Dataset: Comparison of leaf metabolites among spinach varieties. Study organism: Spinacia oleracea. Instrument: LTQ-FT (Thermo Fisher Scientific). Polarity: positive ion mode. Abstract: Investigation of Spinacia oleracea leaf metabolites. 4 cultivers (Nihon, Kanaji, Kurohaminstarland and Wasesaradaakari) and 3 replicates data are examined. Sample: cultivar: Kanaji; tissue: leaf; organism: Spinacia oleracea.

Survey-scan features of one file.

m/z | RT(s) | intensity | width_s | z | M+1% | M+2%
235.182 | 5 | 2.0e4 | 7 | - | - | -
415.198 | 17 | 1.0e4 | 22 | - | - | -
378.020 | 17 | 7.6e3 | 32 | - | - | -
305.143 | 17 | 3.4e3 | 9 | - | - | -
553.923 | 19 | 4.3e3 | 9 | - | - | -
1360.763 | 20 | 6.6e3 | 32 | - | - | -
309.998 | 22 | 2.5e4 | 7 | - | - | -
304.637 | 22 | 8.0e3 | 18 | - | - | -
1101.640 | 22 | 2.8e3 | 12 | - | - | -
308.001 | 24 | 4.1e4 | 20 | - | - | -
625.276 | 26 | 7.7e3 | 15 | - | - | -
570.311 | 26 | 3.7e3 | 17 | - | - | -
382.037 | 26 | 2.6e3 | 23 | - | - | -
359.748 | 29 | 6.9e3 | 27 | - | - | -
188.019 | 32 | 1.5e4 | 35 | - | - | -
1361.267 | 32 | 6.0e3 | 25 | - | - | -
304.637 | 34 | 8.8e3 | 18 | - | - | -
309.004 | 34 | 7.6e3 | 25 | - | - | -
309.998 | 36 | 2.6e4 | 13 | - | - | -
539.625 | 36 | 5.2e3 | 12 | - | - | -
380.017 | 36 | 2.0e3 | 17 | - | - | -
611.299 | 37 | 3.9e3 | 37 | - | - | -
570.814 | 39 | 3.6e3 | 10 | - | - | -
1254.534 | 39 | 3.2e3 | 8 | - | - | -
757.063 | 39 | 2.9e3 | 12 | - | - | -
308.001 | 42 | 4.1e4 | 51 | - | - | -
189.018 | 42 | 1.4e4 | 10 | - | - | -
117.591 | 42 | 6.2e3 | 17 | - | - | -
1219.564 | 42 | 5.6e3 | 37 | - | - | -
539.609 | 42 | 5.3e3 | 36 | - | - | -
377.036 | 42 | 5.3e3 | 42 | - | - | -
810.329 | 42 | 4.1e3 | 22 | - | - | -
609.227 | 42 | 3.3e3 | 15 | - | - | -
235.182 | 44 | 2.9e4 | 12 | - | - | -
309.998 | 44 | 2.7e4 | 22 | - | - | -
188.020 | 44 | 1.4e4 | 10 | - | - | -
547.935 | 44 | 1.3e4 | 20 | - | - | -
1080.889 | 44 | 1.0e4 | 12 | - | - | -
117.590 | 44 | 6.9e3 | 10 | - | - | -
1140.657 | 44 | 3.7e3 | 17 | - | - | -
378.027 | 46 | 3.4e4 | 60 | - | - | -
810.936 | 46 | 2.7e4 | 29 | - | - | -
189.018 | 46 | 1.5e4 | 15 | - | - | -
540.625 | 46 | 7.8e3 | 13 | - | - | -
378.020 | 46 | 6.4e3 | 41 | - | - | -
810.471 | 46 | 5.6e3 | 15 | - | - | -
305.143 | 46 | 4.8e3 | 15 | - | - | -
811.454 | 46 | 4.4e3 | 37 | - | - | -
405.218 | 46 | 3.5e3 | 9 | - | - | -
562.838 | 47 | 4.9e3 | 25 | - | - | -
984.314 | 49 | 7.6e3 | 27 | - | - | -
812.922 | 51 | 4.5e3 | 17 | - | - | -
405.210 | 53 | 1.2e4 | 23 | - | - | -
405.461 | 53 | 8.7e3 | 36 | - | - | -
380.026 | 53 | 8.4e3 | 66 | - | - | -
811.939 | 53 | 3.8e3 | 10 | - | - | -
844.459 | 56 | 4.4e3 | 17 | - | - | -
382.038 | 56 | 3.8e3 | 19 | - | - | -
553.583 | 56 | 3.7e3 | 25 | - | - | -
405.452 | 59 | 6.6e3 | 32 | - | - | -
304.637 | 63 | 9.3e3 | 42 | - | - | -
539.621 | 63 | 7.4e3 | 23 | - | - | -
1139.657 | 63 | 5.6e3 | 13 | - | - | -
378.029 | 65 | 3.1e4 | 17 | - | - | -
309.004 | 65 | 6.9e3 | 15 | - | - | -
415.198 | 65 | 6.6e3 | 19 | - | - | -
625.277 | 65 | 6.2e3 | 40 | - | - | -
188.019 | 66 | 1.5e4 | 15 | - | - | -
810.937 | 69 | 2.2e4 | 17 | - | - | -
376.023 | 69 | 8.2e3 | 17 | - | - | -
117.590 | 69 | 5.8e3 | 17 | - | - | -
376.050 | 69 | 5.8e3 | 35 | - | - | -
189.019 | 69 | 5.5e3 | 15 | - | - | -
469.354 | 69 | 5.5e3 | 10 | - | - | -
235.182 | 71 | 2.8e4 | 8 | 1 | 15 | -
189.018 | 71 | 1.4e4 | 31 | - | - | -
609.243 | 71 | 1.0e4 | 19 | - | - | -
394.322 | 71 | 7.5e3 | 15 | - | - | -
309.998 | 73 | 3.0e4 | 25 | - | - | -
311.995 | 73 | 9.6e3 | 44 | - | - | -
554.266 | 73 | 5.8e3 | 17 | - | - | -
203.097 | 73 | 3.8e3 | 14 | - | - | -
811.901 | 75 | 5.5e3 | 24 | - | - | -
811.452 | 75 | 3.9e3 | 14 | - | - | -
811.402 | 76 | 2.3e4 | 9 | - | - | -
359.750 | 76 | 9.5e3 | 34 | - | - | -
1219.565 | 76 | 6.3e3 | 15 | - | - | -
613.277 | 80 | 4.1e3 | 13 | - | - | -
379.031 | 80 | 3.2e3 | 50 | - | - | -
236.184 | 83 | 4.0e4 | 8 | - | - | -
608.267 | 83 | 6.0e3 | 32 | - | - | -
810.901 | 84 | 2.7e4 | 17 | - | - | -
540.620 | 84 | 1.1e4 | 52 | - | - | -
562.838 | 84 | 8.5e3 | 39 | - | - | -
1140.657 | 84 | 4.9e3 | 32 | - | - | -
553.606 | 84 | 3.1e3 | 27 | - | - | -
547.935 | 88 | 9.5e3 | 15 | - | - | -
1361.266 | 88 | 6.9e3 | 36 | - | - | -
378.027 | 90 | 3.4e4 | 46 | - | - | -
810.433 | 90 | 3.1e4 | 40 | 2 | 79 | -
